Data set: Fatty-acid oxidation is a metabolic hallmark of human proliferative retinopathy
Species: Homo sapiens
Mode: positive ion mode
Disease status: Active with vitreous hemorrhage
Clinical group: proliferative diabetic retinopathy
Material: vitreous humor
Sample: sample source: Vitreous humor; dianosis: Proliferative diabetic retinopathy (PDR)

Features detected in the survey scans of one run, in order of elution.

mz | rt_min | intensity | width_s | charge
217.107 | 11.20 | 7.8e5 | 6 | -
175.144 | 11.20 | 1.2e5 | 9 | -
173.081 | 11.21 | 1.2e5 | 137 | -
214.084 | 11.26 | 1.2e5 | 12 | -
125.986 | 11.29 | 1.5e6 | 6 | -
129.102 | 11.30 | 3.6e5 | 7 | 1
298.187 | 11.30 | 1.3e5 | 11 | 1
216.085 | 11.31 | 7.4e5 | 10 | -
217.107 | 11.34 | 7.3e5 | 3 | -
149.023 | 11.35 | 6.4e5 | 7 | -
125.986 | 11.40 | 1.6e6 | 14 | -
144.982 | 11.40 | 6.4e5 | 4 | -
130.086 | 11.40 | 4.4e5 | 6 | 1
209.128 | 11.40 | 1.4e5 | 7 | -
190.163 | 11.41 | 1.1e6 | 7 | 1
182.985 | 11.43 | 6.6e5 | 100 | -
217.107 | 11.43 | 7.1e5 | 6 | -
149.023 | 11.43 | 6.3e5 | 4 | -
84.960 | 11.47 | 4.0e5 | 27 | -
217.107 | 11.48 | 7.4e5 | 4 | -
83.060 | 11.53 | 3.5e5 | 235 | -
149.023 | 11.55 | 6.5e5 | 7 | -
217.107 | 11.56 | 8.0e5 | 4 | -
217.107 | 11.60 | 7.8e5 | 5 | -
182.985 | 11.62 | 6.8e5 | 11 | -
141.000 | 11.63 | 1.0e6 | 41 | -
114.091 | 11.63 | 7.2e5 | 65 | -
149.023 | 11.63 | 6.8e5 | 15 | -
214.084 | 11.64 | 1.2e5 | 5 | -
357.249 | 11.69 | 5.5e5 | 6 | 1
179.128 | 11.70 | 1.1e6 | 6 | 2
125.986 | 11.72 | 1.5e6 | 9 | -
90.977 | 11.72 | 1.3e5 | 205 | -
214.084 | 11.77 | 1.3e5 | 14 | -
217.107 | 11.79 | 7.4e5 | 13 | -
214.085 | 11.79 | 1.2e5 | 6 | -
141.000 | 11.80 | 1.0e6 | 13 | -
184.073 | 11.80 | 8.1e5 | 27 | -
125.986 | 11.82 | 1.5e6 | 6 | -
217.107 | 11.94 | 7.5e5 | 8 | -
125.986 | 11.97 | 1.5e6 | 6 | -
125.986 | 12.05 | 1.5e6 | 7 | -
217.107 | 12.08 | 7.2e5 | 4 | -
214.094 | 12.10 | 1.2e5 | 10 | -
141.000 | 12.12 | 1.0e6 | 29 | -
217.107 | 12.13 | 7.6e5 | 3 | -
149.023 | 12.15 | 6.4e5 | 24 | -
84.960 | 12.16 | 3.9e5 | 43 | -
217.107 | 12.19 | 6.5e5 | 3 | -
214.084 | 12.20 | 1.2e5 | 10 | -
125.986 | 12.22 | 1.4e6 | 5 | -
217.107 | 12.32 | 7.5e5 | 7 | -
118.065 | 12.33 | 7.0e5 | 54 | -
217.107 | 12.35 | 7.2e5 | 3 | -
125.986 | 12.36 | 1.4e6 | 10 | -
204.134 | 12.36 | 2.1e5 | 101 | -
217.107 | 12.40 | 7.3e5 | 3 | -
171.149 | 12.46 | 1.5e6 | 38 | -
216.085 | 12.50 | 8.0e5 | 66 | -
118.065 | 12.50 | 6.7e5 | 12 | -
141.000 | 12.51 | 1.1e6 | 9 | -
217.107 | 12.51 | 7.4e5 | 6 | -
144.982 | 12.51 | 6.6e5 | 38 | -
149.023 | 12.51 | 6.5e5 | 20 | -
182.985 | 12.53 | 1.1e6 | 55 | -
118.065 | 12.55 | 6.0e5 | 4 | -
217.107 | 12.57 | 7.1e5 | 6 | -
171.149 | 12.63 | 1.5e6 | 26 | -
125.986 | 12.63 | 1.4e6 | 6 | -
214.084 | 12.63 | 1.2e5 | 18 | -
144.982 | 12.64 | 7.2e5 | 19 | -
216.085 | 12.66 | 8.1e5 | 19 | -
118.065 | 12.66 | 6.6e5 | 15 | -
217.107 | 12.70 | 7.4e5 | 5 | -
149.023 | 12.70 | 6.6e5 | 12 | -
125.986 | 12.73 | 1.3e6 | 3 | -
214.084 | 12.77 | 1.4e5 | 8 | -
217.107 | 12.78 | 7.0e5 | 5 | -
214.084 | 12.79 | 1.3e5 | 16 | -
149.023 | 12.83 | 6.2e5 | 8 | -
141.959 | 12.87 | 1.2e6 | 72 | -
217.107 | 12.87 | 7.2e5 | 3 | -
144.982 | 12.88 | 6.2e5 | 3 | -
84.960 | 12.92 | 3.9e5 | 24 | -
214.084 | 12.96 | 1.3e5 | 12 | -
171.149 | 13.00 | 1.4e6 | 2 | -
217.107 | 13.01 | 8.4e5 | 6 | -
217.107 | 13.11 | 7.0e5 | 3 | -
141.000 | 13.13 | 1.2e6 | 15 | -
141.959 | 13.14 | 1.5e6 | 19 | -
84.960 | 13.14 | 4.0e5 | 63 | -
195.102 | 13.14 | 2.1e5 | 169 | -
125.986 | 13.17 | 1.3e6 | 10 | -
141.000 | 13.23 | 1.0e6 | 4 | -
141.959 | 13.27 | 1.4e6 | 6 | -
125.986 | 13.27 | 1.3e6 | 6 | -
214.084 | 13.27 | 1.5e5 | 18 | -
141.000 | 13.27 | 1.1e6 | 21 | -
216.085 | 13.27 | 8.9e5 | 64 | -
125.986 | 13.38 | 1.2e6 | 8 | -
217.107 | 13.39 | 7.1e5 | 6 | -
149.023 | 13.44 | 6.7e5 | 38 | -
100.076 | 13.46 | 4.0e5 | 127 | -
118.065 | 13.47 | 7.0e5 | 59 | -
214.084 | 13.48 | 1.3e5 | 16 | -
125.986 | 13.50 | 1.2e6 | 4 | -
144.982 | 13.56 | 7.1e5 | 43 | -
141.959 | 13.58 | 1.4e6 | 2 | -
141.959 | 13.62 | 1.6e6 | 3 | -
149.023 | 13.62 | 6.7e5 | 8 | -
125.986 | 13.63 | 1.3e6 | 3 | -
214.084 | 13.64 | 1.3e5 | 18 | -
141.000 | 13.67 | 1.1e6 | 28 | -
149.023 | 13.67 | 6.2e5 | 7 | -
125.986 | 13.69 | 1.3e6 | 4 | -
141.959 | 13.75 | 1.6e6 | 10 | -
144.982 | 13.77 | 7.3e5 | 13 | -
217.107 | 13.78 | 7.2e5 | 12 | -
149.023 | 13.78 | 6.2e5 | 5 | -
125.986 | 13.80 | 1.2e6 | 11 | -
125.986 | 13.90 | 1.3e6 | 2 | -
149.023 | 13.90 | 6.1e5 | 6 | -
214.085 | 13.94 | 1.2e5 | 17 | -
141.959 | 13.96 | 1.7e6 | 10 | -
125.986 | 13.96 | 1.2e6 | 3 | -
216.085 | 13.97 | 8.0e5 | 6 | -
217.107 | 13.97 | 7.6e5 | 6 | -
149.023 | 13.97 | 6.1e5 | 3 | -
149.023 | 14.03 | 6.0e5 | 4 | -
195.102 | 14.04 | 2.0e5 | 104 | -
214.084 | 14.07 | 1.4e5 | 14 | -
125.986 | 14.09 | 1.2e6 | 3 | -
217.107 | 14.09 | 8.3e5 | 7 | -
149.023 | 14.09 | 7.4e5 | 6 | -
173.081 | 14.09 | 1.2e5 | 14 | -
125.986 | 14.12 | 1.2e6 | 8 | -
214.085 | 14.13 | 1.4e5 | 15 | -
141.000 | 14.14 | 1.1e6 | 5 | -
118.065 | 14.14 | 7.0e5 | 43 | -
141.000 | 14.19 | 1.0e6 | 7 | -
214.084 | 14.23 | 1.3e5 | 6 | -
217.107 | 14.23 | 7.6e5 | 6 | -
149.023 | 14.23 | 6.6e5 | 11 | -
214.084 | 14.30 | 1.6e5 | 11 | -
214.085 | 14.30 | 1.3e5 | 6 | -
217.107 | 14.31 | 7.4e5 | 3 | -
114.091 | 14.32 | 7.3e5 | 158 | -
149.023 | 14.42 | 6.4e5 | 9 | -
217.107 | 14.43 | 7.7e5 | 7 | -
100.076 | 14.44 | 3.9e5 | 34 | -
125.986 | 14.44 | 1.2e6 | 3 | -
141.000 | 14.49 | 1.1e6 | 9 | -
216.085 | 14.50 | 8.7e5 | 99 | -
149.023 | 14.50 | 6.7e5 | 6 | -
214.084 | 14.50 | 1.4e5 | 11 | -
144.982 | 14.51 | 7.9e5 | 48 | -
217.107 | 14.55 | 7.6e5 | 6 | -
214.084 | 14.56 | 1.4e5 | 10 | -
149.023 | 14.60 | 5.8e5 | 4 | -
217.107 | 14.63 | 6.7e5 | 4 | -
141.000 | 14.64 | 1.1e6 | 13 | -
118.065 | 14.70 | 6.5e5 | 3 | -
125.986 | 14.74 | 1.2e6 | 7 | -
141.959 | 14.78 | 1.8e6 | 4 | -
214.084 | 14.78 | 1.4e5 | 12 | -
217.107 | 14.83 | 7.5e5 | 6 | -
125.986 | 14.92 | 1.2e6 | 6 | -
217.107 | 14.95 | 7.2e5 | 3 | -
214.084 | 14.95 | 1.3e5 | 14 | -
125.986 | 14.99 | 1.2e6 | 3 | -
217.107 | 15.05 | 7.8e5 | 12 | -
118.065 | 15.05 | 6.6e5 | 31 | -
141.000 | 15.05 | 1.1e6 | 21 | -
214.084 | 15.07 | 1.3e5 | 11 | -
125.986 | 15.08 | 1.3e6 | 6 | -
149.023 | 15.19 | 6.4e5 | 18 | -
125.986 | 15.29 | 1.3e6 | 12 | -
217.107 | 15.30 | 6.7e5 | 5 | -
125.986 | 15.33 | 1.2e6 | 5 | -
141.959 | 15.35 | 1.9e6 | 2 | -
217.107 | 15.37 | 7.6e5 | 2 | -
214.084 | 15.39 | 1.3e5 | 18 | -
125.986 | 15.40 | 1.2e6 | 3 | -
118.065 | 15.40 | 6.6e5 | 35 | -
217.107 | 15.44 | 7.6e5 | 9 | -
114.091 | 15.45 | 6.7e5 | 32 | -
141.000 | 15.59 | 1.0e6 | 9 | -
154.990 | 15.61 | 1.7e5 | 177 | -
149.023 | 15.62 | 6.1e5 | 4 | -
141.000 | 15.67 | 1.1e6 | 4 | -
149.023 | 15.67 | 6.1e5 | 6 | -
195.123 | 15.67 | 2.1e5 | 466 | -
214.084 | 15.67 | 1.4e5 | 21 | -
217.107 | 15.68 | 7.8e5 | 13 | -
141.000 | 15.70 | 1.1e6 | 3 | -
159.969 | 15.71 | 4.3e5 | 178 | -
195.102 | 15.74 | 1.9e5 | 13 | -
149.023 | 15.77 | 6.3e5 | 2 | -
159.969 | 15.80 | 3.9e5 | 15 | 1
217.107 | 15.80 | 7.1e5 | 5 | -
125.986 | 15.84 | 1.3e6 | 6 | -
125.986 | 15.95 | 1.1e6 | 2 | -
